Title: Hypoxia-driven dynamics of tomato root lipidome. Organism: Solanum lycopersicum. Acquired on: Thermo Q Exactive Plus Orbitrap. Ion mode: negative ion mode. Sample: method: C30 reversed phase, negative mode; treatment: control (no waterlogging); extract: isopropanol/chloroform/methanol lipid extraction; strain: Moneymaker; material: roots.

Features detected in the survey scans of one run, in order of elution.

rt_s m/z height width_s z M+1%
1377 112.946 1.6e5 11 - -
1377 134.921 1.2e5 5 - -
1377 868.634 8.9e4 9 1 56
1377 218.877 7.8e4 25 - -
1377 135.894 7.7e4 10 - -
1378 113.925 5.4e5 6 - -
1378 149.936 4.9e5 30 - -
1378 928.701 2.5e5 7 1 51
1378 112.944 1.6e5 6 - -
1378 754.657 1.4e5 8 1 55
1378 271.016 1.1e5 26 - -
1378 158.968 8.6e4 7 - -
1378 115.916 8.0e4 13 - -
1378 158.981 7.9e4 7 - -
1378 180.972 7.2e4 27 - -
1379 248.960 1.9e5 25 - -
1379 433.369 9.5e4 5 - -
1379 342.855 7.0e4 27 - -
1380 158.911 6.9e4 11 - -
1381 117.935 5.7e5 4 - -
1383 113.987 3.9e5 5 - -
1385 100.932 4.5e5 3 - -
1385 112.980 1.1e5 5 - -
1387 113.022 8.2e4 4 - -
1389 113.987 2.9e5 3 - -
1389 840.647 1.3e5 15 - -
1390 100.932 3.0e5 2 - -
1390 113.023 1.2e5 6 - -
1390 112.946 6.3e4 2 - -
1391 983.732 8.9e4 8 1 61
1393 112.946 1.1e5 5 - -
1393 113.024 9.7e4 4 - -
1394 991.745 6.6e4 8 1 78
1397 726.662 1.2e5 7 1 42
1397 158.990 8.5e4 9 - -
1398 112.980 2.2e5 13 - -
1398 852.648 1.7e5 10 1 61
1398 115.915 7.2e4 9 - -
1400 133.922 4.4e5 13 - -
1400 142.928 4.1e5 7 - -
1400 160.978 1.4e5 30 1 9
1400 216.879 1.3e5 26 - -
1400 158.981 8.4e4 10 - -
1400 115.924 7.7e4 27 - -
1400 911.683 6.9e4 6 1 46
1401 113.925 4.9e5 7 - -
1401 160.973 3.9e5 31 1 3
1401 189.920 3.5e5 30 - -
1401 101.932 3.2e5 29 - -
1401 224.880 9.4e4 14 - -
1401 162.892 7.4e4 18 - -
1401 159.893 6.3e4 10 - -
1402 159.978 4.4e5 31 - -
1402 160.917 3.3e5 29 - -
1402 213.910 2.6e5 13 1 13
1402 113.023 2.3e5 10 - -
1402 222.878 2.2e5 27 - -
1402 112.981 1.8e5 3 - -
1402 145.930 1.6e5 29 - -
1402 274.896 1.1e5 13 - -
1402 248.960 1.0e5 12 - -
1402 294.950 9.7e4 9 1 14
1402 159.039 7.3e4 15 - -
1402 185.081 6.2e4 24 - -
1402 134.893 5.3e5 7 - -
1402 200.858 4.7e5 12 - -
1402 114.933 3.4e5 30 - -
1402 259.901 2.8e5 12 - -
1402 112.980 2.1e5 10 - -
1402 131.914 2.0e5 30 - -
1402 336.856 1.7e5 13 1 12
1402 256.906 1.4e5 10 - -
1402 201.858 1.2e5 11 - -
1402 221.878 1.1e5 13 - -
1402 218.877 8.7e4 27 - -
1402 158.969 8.2e4 10 - -
1402 214.909 7.5e4 14 - -
1402 280.898 6.9e4 8 - -
1403 210.916 1.4e5 14 - -
1403 330.857 8.7e4 12 - -
1403 738.662 8.3e4 7 1 57
1404 335.856 7.4e4 12 - -
1404 112.946 1.5e5 4 - -
1404 219.878 1.3e5 21 - -
1404 158.990 1.1e5 28 - -
1404 271.016 8.1e4 13 - -
1405 118.935 1.2e5 29 - -
1405 303.898 9.5e4 11 1 30
1405 260.899 7.7e4 12 - -
1405 190.888 7.0e4 19 - -
1405 220.877 1.5e5 26 - -
1405 134.921 1.1e5 29 - -
1405 333.856 1.0e5 13 - -
1405 199.850 9.8e4 11 - -
1405 102.930 7.6e4 29 - -
1405 916.701 7.2e4 9 1 77
1405 332.855 6.6e4 12 - -
1405 338.858 6.4e4 11 - -
1406 112.980 2.1e5 10 - -
1406 334.855 1.2e5 12 - -
1407 101.923 6.8e4 30 - -
1407 134.893 5.4e5 8 - -
1407 133.922 3.3e5 6 - -
1407 113.023 2.2e5 5 - -
1408 158.981 6.9e4 15 - -
1409 136.890 1.8e5 27 - -
1410 113.024 9.9e4 3 - -
1411 212.849 6.6e4 15 - -
1412 135.894 6.3e4 27 - -
1413 113.022 1.6e5 2 - -
1413 134.893 5.3e5 2 - -
1413 112.945 1.8e5 11 - -
1413 112.980 1.8e5 13 - -
1413 158.911 6.2e4 5 - -
1415 113.925 3.6e5 6 - -
1416 113.023 2.0e5 10 - -
1416 159.039 7.2e4 11 1 16
1416 158.968 7.5e4 8 - -
1417 100.924 2.0e5 7 - -
1418 271.016 7.5e4 12 - -
1419 130.928 1.9e5 30 - -
1419 115.915 6.9e4 8 - -
1419 149.936 5.0e5 17 - -
1419 113.925 4.8e5 3 - -
1419 133.922 4.1e5 11 - -
1419 142.928 3.8e5 6 - -
1419 117.918 3.0e5 20 - -
1419 100.924 2.4e5 5 - -
1419 112.981 1.9e5 15 - -
1419 248.960 1.2e5 11 - -
1419 148.918 8.9e4 88 - -
1419 433.369 7.9e4 11 1 35
1419 115.915 7.5e4 7 - -
1419 726.662 6.2e4 5 1 43
1420 294.950 1.0e5 8 1 11
1421 134.893 4.4e5 6 - -
1421 113.023 1.8e5 5 - -
1421 115.959 6.7e4 13 - -
1422 138.018 1.5e5 86 - -
1423 997.748 8.2e4 7 1 56
1423 845.651 6.2e4 8 1 69
1425 113.988 4.3e5 6 - -
1425 112.946 1.7e5 6 - -
1425 739.666 1.0e5 9 - -
1425 852.639 6.9e4 9 - -
1426 738.662 2.0e5 8 - -
1426 146.922 1.9e5 18 - -
1427 872.670 3.0e5 7 - -
1427 113.023 1.3e5 2 - -
1428 873.674 9.5e4 7 - -
1429 871.667 4.8e5 8 - -
1429 113.022 1.0e5 2 - -
1431 100.932 4.7e5 3 - -
1432 113.022 7.0e4 4 - -
1435 113.925 2.9e5 6 - -
1435 613.557 2.5e5 7 1 49
1435 828.649 1.6e5 8 1 47
1436 156.980 5.1e5 30 1 4
1436 134.893 4.7e5 5 - -
1436 159.978 3.3e5 30 - -
1437 160.973 2.7e5 30 - -
1437 189.920 2.4e5 26 - -
1437 101.932 2.3e5 25 1 7
1437 113.023 2.2e5 12 - -
1437 112.980 2.1e5 11 - -
1437 130.928 1.4e5 12 - -
1437 943.721 1.1e5 9 1 36
1437 160.978 1.0e5 27 - -
1437 134.921 9.1e4 24 - -
1438 210.916 1.4e5 24 - -
1438 118.935 9.3e4 24 - -
1439 145.926 7.6e4 25 - -
1440 248.960 2.2e5 19 - -
1440 336.856 1.8e5 23 1 14
1440 942.717 1.7e5 10 - -
1440 303.898 1.0e5 20 - -
1441 199.850 1.1e5 21 - -
1441 214.909 7.8e4 23 - -
1441 117.924 6.5e4 26 - -
1441 133.922 3.0e5 27 1 11
1441 100.925 1.9e5 26 1 8
1441 333.856 1.2e5 24 - -
1441 158.990 1.1e5 10 - -
1441 330.857 9.8e4 24 - -
1441 197.962 6.8e4 20 - -
1441 162.892 6.3e4 10 - -
1442 213.910 2.7e5 25 - -
1442 118.923 2.4e5 22 - -
1442 256.906 1.3e5 23 - -
1442 145.930 1.3e5 25 - -
1442 134.893 5.4e5 9 - -
1442 294.950 1.2e5 21 - -
1443 200.858 4.7e5 23 - -
1443 201.858 1.2e5 23 - -
1443 280.898 1.3e5 17 1 14
1443 334.855 1.2e5 23 - -
1444 117.927 5.6e5 25 1 9
1444 113.925 3.4e5 9 - -
1444 114.933 2.5e5 26 - -
1444 160.917 2.5e5 25 - -
